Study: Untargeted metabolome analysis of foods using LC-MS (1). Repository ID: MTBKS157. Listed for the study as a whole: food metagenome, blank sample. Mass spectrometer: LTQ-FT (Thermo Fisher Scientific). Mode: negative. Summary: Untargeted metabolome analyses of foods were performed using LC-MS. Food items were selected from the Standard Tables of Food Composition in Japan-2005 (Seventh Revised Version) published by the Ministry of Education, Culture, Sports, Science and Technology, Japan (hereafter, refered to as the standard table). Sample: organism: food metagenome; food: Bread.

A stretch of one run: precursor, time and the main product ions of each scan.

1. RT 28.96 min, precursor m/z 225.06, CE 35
# m/z;intensity %
178.96;100
181.13;17
207.02;9
205.04;3
167.00;2
194.99;1
188.87;1
186.98;1
184.91;1
163.11;1

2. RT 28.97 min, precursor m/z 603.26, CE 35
# m/z;intensity %
488.42;100
585.27;99
584.42;33
487.29;33
470.26;23
557.15;7
559.62;7
558.32;6
458.21;6
513.70;5
573.12;5
327.23;4
463.56;4
540.08;3
492.00;3
572.27;3
322.11;3
567.45;2
404.29;2
565.04;2
423.64;2
579.38;2
471.46;2
390.37;2
496.26;1
287.39;1
441.37;1
309.29;1
283.17;1
452.51;1

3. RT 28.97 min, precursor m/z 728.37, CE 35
# m/z;intensity %
441.39;100
471.21;20
572.58;19
408.05;14
602.71;9
339.27;8
726.00;6
662.66;5
573.54;5
461.26;5
385.12;4
229.15;4
689.80;4
400.31;4
381.34;3
700.03;3
667.91;3
399.18;3
215.87;3
442.40;3
429.39;2
664.19;2
684.63;2
511.27;2
432.58;2
283.07;2
454.26;2
240.12;2
262.19;2
694.27;1
397.42;1
682.12;1
302.24;1
341.14;1
488.26;1

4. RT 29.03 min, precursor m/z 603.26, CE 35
# m/z;intensity %
585.30;100
488.33;84
584.25;35
470.26;25
487.30;22
558.57;11
566.87;10
593.66;9
327.26;8
411.00;6
557.22;5
424.50;4
565.08;4
583.42;4
454.10;4
430.90;3
549.46;3
541.72;3
258.46;2
493.72;2
381.26;2
586.45;2
569.11;2
184.06;2
380.44;2
521.64;2
373.03;2
325.41;2
402.17;2
529.62;2
576.74;1
341.58;1
567.66;1
344.37;1
356.26;1
370.30;1

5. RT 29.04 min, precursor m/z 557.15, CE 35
# m/z;intensity %
377.19;100
520.99;63
305.20;60
179.27;55
539.06;47
534.04;42
461.17;40
442.44;38
304.39;33
430.98;28
511.14;23
393.16;22
335.42;22
328.21;21
332.99;21
437.37;18
518.52;18
535.12;16
330.89;16
513.55;16
467.26;15
395.66;15
447.27;14
468.97;14
189.15;10
302.80;10
441.30;10
355.43;10
215.03;9
475.02;9
384.54;9
313.15;8
287.22;8
254.04;7
502.06;6
251.24;6

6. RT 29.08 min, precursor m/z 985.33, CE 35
# m/z;intensity %
439.47;100
881.56;68
845.65;52
398.25;33
786.58;33
947.50;23

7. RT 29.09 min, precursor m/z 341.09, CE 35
# m/z;intensity %
161.04;100
178.77;81
112.95;77
118.99;73
142.97;52
131.01;43
268.83;43
159.08;41
101.05;36
250.97;36
279.25;31
295.13;30
323.16;29
202.85;28
248.16;28
297.24;23
184.80;23
247.20;18
283.17;16
226.10;16
310.93;16
210.90;16
277.23;15
250.22;14
302.93;13
219.29;11
299.31;10
124.87;10
106.38;9
148.62;8
227.04;8
237.06;8
253.13;7
187.19;6
280.99;6
98.98;5

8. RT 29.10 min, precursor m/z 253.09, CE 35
# m/z;intensity %
207.02;100
234.88;31
209.07;19
161.03;14
180.97;12
179.03;9
216.93;8
225.19;8
143.00;7
106.06;6
146.23;6
123.94;5
195.01;4
101.06;4
233.13;4
193.04;3
226.72;3
88.77;3
171.04;3
163.09;3
113.03;3
211.41;2

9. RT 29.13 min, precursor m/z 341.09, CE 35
# m/z;intensity %
179.03;100
161.02;78
296.99;62
112.97;45
101.01;42
119.03;39
323.08;36
295.02;31
305.09;29
267.35;22
238.06;22
221.01;20
203.08;20
130.95;18
252.82;17
224.24;16
125.19;16
205.13;14
261.26;14
113.93;11
172.96;11
255.01;9
143.00;9
213.01;8
250.97;8
217.97;7
167.24;4
132.04;4
149.13;4
154.84;3
311.06;3
145.31;3
197.21;2
159.07;2

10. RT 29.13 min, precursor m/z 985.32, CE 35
# m/z;intensity %
557.73;100
874.19;65
395.42;37
962.89;30
419.90;22
882.85;22
967.75;14
941.60;14
965.79;14
921.38;13
910.67;11
940.46;11
805.37;7
948.92;5

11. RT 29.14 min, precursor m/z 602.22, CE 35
# m/z;intensity %
584.21;100
487.26;26
470.19;5
567.39;4
558.56;4
555.92;3
357.74;3
504.06;2
538.25;2
566.22;2
512.60;2
236.37;2
563.64;1
253.15;1
222.29;1
475.27;1
422.24;1

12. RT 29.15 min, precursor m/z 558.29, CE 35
# m/z;intensity %
514.36;100
540.30;8
549.41;2
522.01;2
306.04;2
541.08;1
536.44;1

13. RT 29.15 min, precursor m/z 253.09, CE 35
# m/z;intensity %
207.07;100
209.09;26
235.08;24
124.15;14
180.97;14
232.96;12
161.07;9
211.07;7
155.00;6
101.02;6
150.94;5
192.99;4
165.11;4
124.90;4
96.99;4
180.18;3
167.06;3
142.72;3
162.00;2
125.71;2

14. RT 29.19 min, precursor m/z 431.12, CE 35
# m/z;intensity %
305.20;100
251.02;88
395.08;61
179.04;28
413.06;28
385.06;24
401.08;17
340.00;15
267.09;11
249.08;10
387.44;8
411.42;8
191.03;8
331.01;7
309.36;7
398.31;7
221.07;6
160.61;6
382.35;6
137.11;6
386.46;6
299.20;5
253.19;5
140.85;5
183.12;5
285.93;5
301.62;4
391.08;4
210.00;4
268.88;4
164.93;3
207.08;3
177.14;3
410.70;3
364.89;3
315.17;3

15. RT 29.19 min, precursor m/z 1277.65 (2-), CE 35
# m/z;intensity %
1187.82;100
1157.79;24
1178.58;17
1115.60;16
1179.21;15
1116.24;6
1136.61;5
1169.69;5
1196.45;4
1148.79;4
1151.64;3
1106.92;2
1027.41;2
1217.69;2
1197.16;2
1232.53;2
1137.22;1
1057.19;1

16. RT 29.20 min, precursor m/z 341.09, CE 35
# m/z;intensity %
160.93;100
294.91;86
119.00;61
323.13;58
178.88;54
296.77;53
143.00;42
100.83;35
158.96;23
268.98;22
130.92;20
221.05;18
149.03;16
322.16;15
235.08;14
247.31;14
250.99;14
227.92;14
272.89;13
249.03;13
106.95;12
218.17;10
125.05;10
171.03;10
287.85;9
268.27;8
260.85;8
223.80;6
112.83;6
199.01;6
283.44;6
305.84;5
217.30;5
96.71;4
281.34;4
115.87;3

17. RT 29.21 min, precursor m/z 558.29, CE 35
# m/z;intensity %
514.34;100
540.39;5
384.36;2
538.15;2
515.52;2
306.19;1

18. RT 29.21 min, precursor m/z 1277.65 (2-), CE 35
# m/z;intensity %
1188.29;100
1187.61;57
1979.37;54
1178.93;42
1115.89;38
1157.94;29
1196.89;18
1152.03;10
1137.33;7
1169.85;7
1923.28;7
1148.91;5
1179.70;5
1233.08;5
1116.68;5
1170.79;4
1158.75;4
1136.69;3
1247.80;3
1173.16;2
1127.89;2
1232.46;2
1151.09;2
1107.53;2
1149.70;2
1166.90;2
1142.96;1
1199.97;1
1027.36;1
1052.37;1
697.18;1

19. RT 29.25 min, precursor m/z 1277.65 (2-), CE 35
# m/z;intensity %
1187.76;100
1991.80;57
1157.84;22
1115.61;21
1196.73;20
1178.52;16
1179.18;12
1151.66;8
1148.70;6
1136.90;6
1232.70;6
1116.29;5
1106.70;4
1166.74;3
1169.53;2
1170.21;2
1057.16;2
1142.70;1
1048.32;1
1188.59;1
1172.62;1
1107.79;1

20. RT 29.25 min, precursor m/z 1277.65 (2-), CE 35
# m/z;intensity %
1187.64;100
1178.55;45
1115.67;27
1157.69;22
1979.35;15
1196.64;15
1151.66;12
1999.02;12
1169.80;7
1148.56;6
1136.67;5
1232.56;3
1988.93;3
1106.67;3
1247.57;3
1166.58;2
1984.59;2
1127.63;2
1998.12;1
1217.71;1
1115.05;1
1142.94;1
1223.58;1
1599.89;1
1659.93;1
1172.54;1
1082.86;1

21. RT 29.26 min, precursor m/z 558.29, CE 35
# m/z;intensity %
514.38;100
540.36;8
513.41;2
515.43;2
425.39;1

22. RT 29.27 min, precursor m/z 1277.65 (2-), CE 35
# m/z;intensity %
1187.92;100
1115.99;30
1179.21;24
1196.88;21
1157.92;18
1151.97;13
1188.70;9
1178.52;8
1232.86;8
1136.93;6
1170.06;6
1148.91;4
1107.13;3
1158.79;2
1197.61;2
1164.43;1
1127.87;1
1167.24;1
1172.94;1
1057.28;1
1247.87;1

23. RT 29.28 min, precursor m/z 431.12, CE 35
# m/z;intensity %
305.02;100
251.06;68
413.09;62
395.00;37
179.00;23
385.04;20
401.43;17
315.28;15
340.94;14
414.19;11
386.75;10
267.45;8
215.04;8
359.00;8
387.37;7
161.02;7
172.87;6
311.25;6
268.63;5
220.95;5
206.98;5
207.89;5
255.12;4
189.10;4
308.82;3
395.82;3
377.20;3
357.95;3
299.12;3
199.06;3
270.18;2
400.69;2
125.00;2
136.93;2
287.27;2
236.95;2

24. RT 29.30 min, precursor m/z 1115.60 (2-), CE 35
# m/z;intensity %
1098.26;100
1058.38;90
985.31;74
1970.90;48
1971.87;46
1094.88;33
1515.76;31
936.87;26
989.31;22
697.40;17
1516.80;16
847.73;15
1049.30;14
1037.73;13
1086.05;13
1085.40;12
856.79;12
1874.80;11
1099.09;10
980.43;9
679.29;9
1050.04;8
1873.78;8
1086.70;7
986.28;6
799.18;6
976.78;6
992.58;5
1059.13;5
680.40;4
1063.35;4
1953.97;4
937.66;4
1095.65;4
1452.77;4
1972.99;3

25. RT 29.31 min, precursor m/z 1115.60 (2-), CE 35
# m/z;intensity %
1058.29;100
1970.92;94
1098.34;82
985.22;58
1515.75;41
1094.67;39
1972.03;27
1097.64;26
936.82;25
697.42;22
1085.61;19
679.31;18
989.09;16
856.65;16
847.67;16
1873.84;14
1037.36;13
1084.73;11
1049.74;11
1086.22;11
1516.74;11
1049.12;10
980.22;10
1953.59;9
992.67;7
1093.89;7
799.11;7
989.69;6
997.69;6
1089.30;6
1452.57;5
1028.51;5
1221.50;4
339.60;4
975.98;4
980.97;4

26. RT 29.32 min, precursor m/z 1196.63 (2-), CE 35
# m/z;intensity %
1115.76;100
1151.75;41
1136.74;11
1106.80;7
1142.81;6
1178.86;4
1166.82;3
1157.71;2
1127.62;2
1163.82;1

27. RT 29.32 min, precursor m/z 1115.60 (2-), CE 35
# m/z;intensity %
1098.26;100
1058.39;87
985.32;60
1971.88;45
1970.86;41
1059.13;30
1099.12;28
1094.95;27
1972.93;27
1516.69;25
936.89;24
1515.74;24
697.37;23
1086.24;22
1085.31;19
847.67;19
989.39;15
856.75;15
1050.19;14
1049.36;14
980.44;13
986.18;11
1037.82;11
1874.88;11
679.45;9
937.78;9
976.91;9
1517.71;9
1095.72;8
698.39;8
1873.81;7
993.74;6
799.12;6
1038.54;6
1955.07;5
680.35;5

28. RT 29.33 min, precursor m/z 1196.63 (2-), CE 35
# m/z;intensity %
1115.60;100
1151.68;47
1136.59;7
1106.59;7
1142.65;5
1178.51;4
1974.37;4
1166.67;4
1157.59;3
1127.83;2
1172.72;1

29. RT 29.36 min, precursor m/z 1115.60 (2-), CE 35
# m/z;intensity %
1097.95;100
985.35;96
1058.78;87
1971.87;68
1970.88;62
1058.12;59
1094.92;58
1098.72;55
1515.73;46
936.88;34
989.30;29
1516.75;28
697.38;28
1049.81;24
1086.09;24
1037.65;24
856.83;18
1085.47;16
980.44;16
679.31;15
1874.87;15
1049.06;13
847.47;13
1873.86;11
848.10;10
976.49;10
1954.00;10
1094.01;8
992.50;8
680.46;8
698.46;7
1472.77;6
1498.74;6
1954.95;5
1041.60;5
1973.13;5

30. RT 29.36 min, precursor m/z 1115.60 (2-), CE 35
# m/z;intensity %
1058.23;100
1098.27;70
1970.89;60
985.19;48
1515.80;38
1094.59;32
936.74;24
1972.04;19
697.44;19
1097.56;17
1085.79;16
847.67;12
856.60;12
1873.89;11
1516.81;11
679.38;11
1049.71;11
989.34;11
1037.57;10
1049.03;7
980.08;7
1089.39;6
1472.78;5
1874.84;5
1095.25;5
1954.10;5
992.69;4
799.05;4
1041.22;4
1084.84;4
1695.76;4
976.46;4
1928.79;4
997.59;4
1028.63;4
1952.89;3
